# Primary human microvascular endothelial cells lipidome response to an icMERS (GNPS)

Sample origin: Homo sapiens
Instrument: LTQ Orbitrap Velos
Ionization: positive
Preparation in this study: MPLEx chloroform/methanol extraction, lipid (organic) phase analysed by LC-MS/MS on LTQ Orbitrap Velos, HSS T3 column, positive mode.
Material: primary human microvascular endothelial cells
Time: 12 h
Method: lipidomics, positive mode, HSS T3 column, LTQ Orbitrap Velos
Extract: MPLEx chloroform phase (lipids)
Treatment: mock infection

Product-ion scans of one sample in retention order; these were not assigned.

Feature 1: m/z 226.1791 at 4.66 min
intense [30-100%]: 180.1742, 208.1690, 226.1796. moderate [10-30%]: 163.1477, 181.1581, 198.1847. faint [0-10%]: 95.0849, 97.0643, 97.1006, 107.0851, 111.0800, 114.0908, 121.1007, 123.1165, 124.1117, 125.0958, 128.1064, 138.1273, 173.1320, 190.1591, 191.1431, 209.1529.

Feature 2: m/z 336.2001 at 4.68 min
intense [30-100%]: 318.2437, 319.2742. moderate [10-30%]: 115.1365, 123.1651, 169.1115, 201.1497, 252.2112, 261.2355, 273.0470, 291.2948, 301.1624. faint [0-10%]: 101.1155, 139.0411, 155.1217, 173.2072, 178.2149, 215.2422, 243.2173, 251.2550, 266.2961, 279.3067, 300.2947.

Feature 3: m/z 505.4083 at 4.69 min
intense [30-100%]: 130.1490, 376.2688. moderate [10-30%]: 475.2296, 476.2245. faint [0-10%]: 433.1497, 445.2105, 462.2646, 487.4055, 488.2626.

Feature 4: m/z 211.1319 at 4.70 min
intense [30-100%]: 147.1206, 193.1159. moderate [10-30%]: 151.0880, 165.1230, 175.1143. faint [0-10%]: 109.0784, 123.0843, 127.0981, 137.0775, 141.1479, 149.1128, 153.1104, 169.1277.

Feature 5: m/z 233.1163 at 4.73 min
intense [30-100%]: 149.0594, 205.1218, 233.1168. faint [0-10%]: 121.0279.

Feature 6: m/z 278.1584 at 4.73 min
intense [30-100%]: 221.1166, 222.1197. moderate [10-30%]: 115.0745, 118.9480, 121.9722, 149.0599, 192.1593, 195.9540, 235.2375, 240.0297, 249.2717, 260.1649.

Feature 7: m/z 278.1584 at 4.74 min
intense [30-100%]: 215.1609, 260.1330, 261.1693. moderate [10-30%]: 115.1512, 143.1007, 164.1125, 181.1569, 204.2029, 218.0856, 221.1082, 222.1494, 243.1330. faint [0-10%]: 125.0951, 137.0441, 155.1405, 169.0890, 179.2122, 194.2404, 220.2673, 236.1834, 246.2393, 250.2178.

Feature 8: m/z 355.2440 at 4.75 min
intense [30-100%]: 195.1062, 241.1849, 285.1670. moderate [10-30%]: 277.2066. faint [0-10%]: 165.1028, 209.1265, 223.1787, 237.1401, 247.1868, 309.2695, 323.2533, 337.2722.

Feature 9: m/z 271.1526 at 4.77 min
intense [30-100%]: 113.1535, 171.1188, 197.1369, 225.1729, 253.1699, 254.2886. moderate [10-30%]: 74.0326, 123.1182, 125.1426, 137.0745, 138.1539, 139.1657, 141.1397, 156.2058, 169.2149, 183.1565, 211.1771, 213.2138, 235.1807. faint [0-10%]: 101.1162, 195.2072, 227.2450.

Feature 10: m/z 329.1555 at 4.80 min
intense [30-100%]: 255.1273. moderate [10-30%]: 123.0412, 137.0632, 181.1072, 183.0603, 195.0812, 197.0770, 251.0048, 252.9602, 311.1945. faint [0-10%]: 95.0810, 136.0872, 138.1294, 138.9930, 165.1075, 174.9656, 211.1707, 237.1700, 239.0926, 269.0697, 271.1304, 312.2263.

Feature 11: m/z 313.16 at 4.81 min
intense [30-100%]: 313.1610. moderate [10-30%]: 181.0830, 183.0622. faint [0-10%]: 123.0412, 137.0569, 138.0647, 140.1429, 151.0716, 195.0987, 239.1242, 253.1406, 255.1194, 283.1157.

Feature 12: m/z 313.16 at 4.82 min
intense [30-100%]: 181.0677, 183.0449, 195.0790, 255.1119, 295.1856. moderate [10-30%]: 123.0252, 137.0570, 239.1313, 253.1439, 267.2564. faint [0-10%]: 138.0566, 139.0943, 140.1125, 155.0801, 169.1463, 171.1657, 197.0911, 225.1170, 240.1793, 277.2533, 281.1600, 296.1643.

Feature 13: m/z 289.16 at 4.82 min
intense [30-100%]: 149.0591, 205.1196, 271.1685. moderate [10-30%]: 135.0590, 147.1173, 163.1106, 200.2045, 201.1264, 229.1208, 233.1130, 243.1403, 263.1545, 271.1282, 271.2051.

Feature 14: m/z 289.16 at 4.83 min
intense [30-100%]: 271.1684. moderate [10-30%]: 253.1172, 272.1852. faint [0-10%]: 135.1156, 139.0320, 149.1568, 167.0511, 169.1289, 171.2111, 189.1528, 201.2379, 213.1497, 215.1129, 217.2176, 227.2261, 229.0589, 231.1493, 233.2605, 243.2089, 247.0665, 259.2171, 261.2666.

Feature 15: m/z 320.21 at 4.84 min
intense [30-100%]: 185.0853, 285.0662, 302.2168, 303.1556. moderate [10-30%]: 113.0819, 123.0601, 127.0464, 139.1308, 227.1674, 235.0800, 245.0497. faint [0-10%]: 97.1274, 99.0847, 125.1543, 157.1320, 167.0926, 169.1498, 195.1403, 211.1756, 249.1749, 251.2881, 267.1924.

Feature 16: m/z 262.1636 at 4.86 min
intense [30-100%]: 97.0874, 217.1142, 227.0191, 244.2110, 245.1883. moderate [10-30%]: 109.1435, 111.1273, 127.0560, 139.0371, 149.0640, 185.0917. faint [0-10%]: 99.0543, 113.1507, 137.1228, 157.1835, 188.2062, 204.1788, 206.0650, 216.1024, 219.1967, 234.2120, 235.1585.

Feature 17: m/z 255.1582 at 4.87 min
intense [30-100%]: 195.1374. moderate [10-30%]: 255.1559. faint [0-10%]: 109.1007, 123.1165, 137.0957, 139.0752, 149.1320, 151.1477, 153.0903, 167.1425, 175.1479, 181.0838, 191.1426, 193.1583, 199.0960, 237.1476.

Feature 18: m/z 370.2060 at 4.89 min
intense [30-100%]: 353.2064. moderate [10-30%]: 177.1140, 265.1563. faint [0-10%]: 89.0909, 133.1054, 221.1332, 352.2798.

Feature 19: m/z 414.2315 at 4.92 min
intense [30-100%]: 397.2726. moderate [10-30%]: 133.0453, 221.1047, 309.3075. faint [0-10%]: 89.0631, 177.1068, 265.1320, 353.2483, 396.4653, 405.8083.

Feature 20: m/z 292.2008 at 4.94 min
intense [30-100%]: 209.1104, 210.1460, 221.1732, 274.2391, 275.1470. moderate [10-30%]: 131.1245, 169.1795, 222.1454. faint [0-10%]: 97.1279, 101.0648, 140.1861, 143.1456, 218.2771, 219.1843, 229.1944, 233.2457, 235.1627, 247.2984, 257.2719, 260.1422, 265.3042, 273.2633.

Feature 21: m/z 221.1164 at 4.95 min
intense [30-100%]: 99.0436, 221.1169. moderate [10-30%]: 165.0542, 179.1063, 203.1062. faint [0-10%]: 123.0801, 133.1007, 137.0595, 139.0724, 147.0800, 149.0595, 151.0724, 151.1113, 161.0955, 161.1322, 163.1114, 175.1113, 175.1473, 179.1424, 193.0854, 193.1218, 203.1422.

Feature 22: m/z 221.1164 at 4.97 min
intense [30-100%]: 99.0460, 165.0741, 203.1427. moderate [10-30%]: 161.1298, 163.1603, 175.1017, 179.1157, 193.1237. faint [0-10%]: 109.1287, 113.1183, 119.0943, 123.1184, 125.0502, 133.0633, 135.1377, 137.0786, 139.1176, 145.1243, 149.1552, 151.1206, 177.0916, 189.1273.

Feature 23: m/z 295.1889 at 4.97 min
intense [30-100%]: 123.0672, 159.1135, 277.1691. moderate [10-30%]: 99.0177, 135.0913, 137.1633, 149.1877, 157.0257, 177.1089, 179.1038, 219.1761, 221.1227, 222.1529, 237.1371, 249.1828, 259.2311, 278.1559. faint [0-10%]: 107.0655, 119.1459, 161.0961, 165.1319, 235.1302.

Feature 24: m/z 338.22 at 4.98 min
intense [30-100%]: 338.2249. moderate [10-30%]: 306.2021. faint [0-10%]: 101.0596, 111.0797, 168.9969, 265.1780, 268.1483, 280.1608, 282.9698, 320.1851, 320.2246, 321.3136.

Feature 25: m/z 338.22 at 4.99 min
intense [30-100%]: 320.2633, 321.2962. moderate [10-30%]: 115.1039, 123.1257, 250.1178, 268.2648, 278.3310, 280.2219, 293.3151, 303.3471, 306.2943. faint [0-10%]: 194.1919, 206.2178, 207.1430, 210.2581, 212.1940, 226.2625, 236.2733, 240.2710, 262.3068, 265.2680, 281.3216.

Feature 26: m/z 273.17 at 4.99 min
intense [30-100%]: 213.1469, 255.1754, 256.1469. moderate [10-30%]: 171.2009, 215.0596, 227.2553, 229.2519, 231.2502, 237.2695, 245.2250. faint [0-10%]: 123.0040, 141.1654, 149.1439, 157.1956, 177.1910, 185.0638, 197.1066, 199.1293, 201.1318, 203.2144, 217.2695, 238.1091.

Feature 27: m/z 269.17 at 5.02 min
intense [30-100%]: 251.1703. moderate [10-30%]: 205.1424, 223.1629, 233.1359. faint [0-10%]: 123.1012, 137.1116, 140.1394, 151.1193, 163.1843, 165.1473, 167.1152, 177.1425, 179.2259, 181.0881, 189.1970, 191.1645, 195.1263, 207.1587, 209.1562, 211.0474, 237.1620, 252.1619.

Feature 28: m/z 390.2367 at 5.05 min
intense [30-100%]: 306.1878. moderate [10-30%]: 307.1530. faint [0-10%]: 223.0960, 362.2539, 372.2886.

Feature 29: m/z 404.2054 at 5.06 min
intense [30-100%]: 387.1695. moderate [10-30%]: 330.1722, 359.1406, 369.2539, 386.1372. faint [0-10%]: 123.0518, 137.0458, 195.1607, 196.1336, 197.0798, 198.0667, 211.0894, 237.0582, 255.2008, 256.1071, 272.1399, 312.1422, 320.1490, 329.1747, 341.2649, 344.3007, 376.3308.

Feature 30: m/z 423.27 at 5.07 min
intense [30-100%]: 378.2643. moderate [10-30%]: 377.2616. faint [0-10%]: 140.1429, 376.2546.
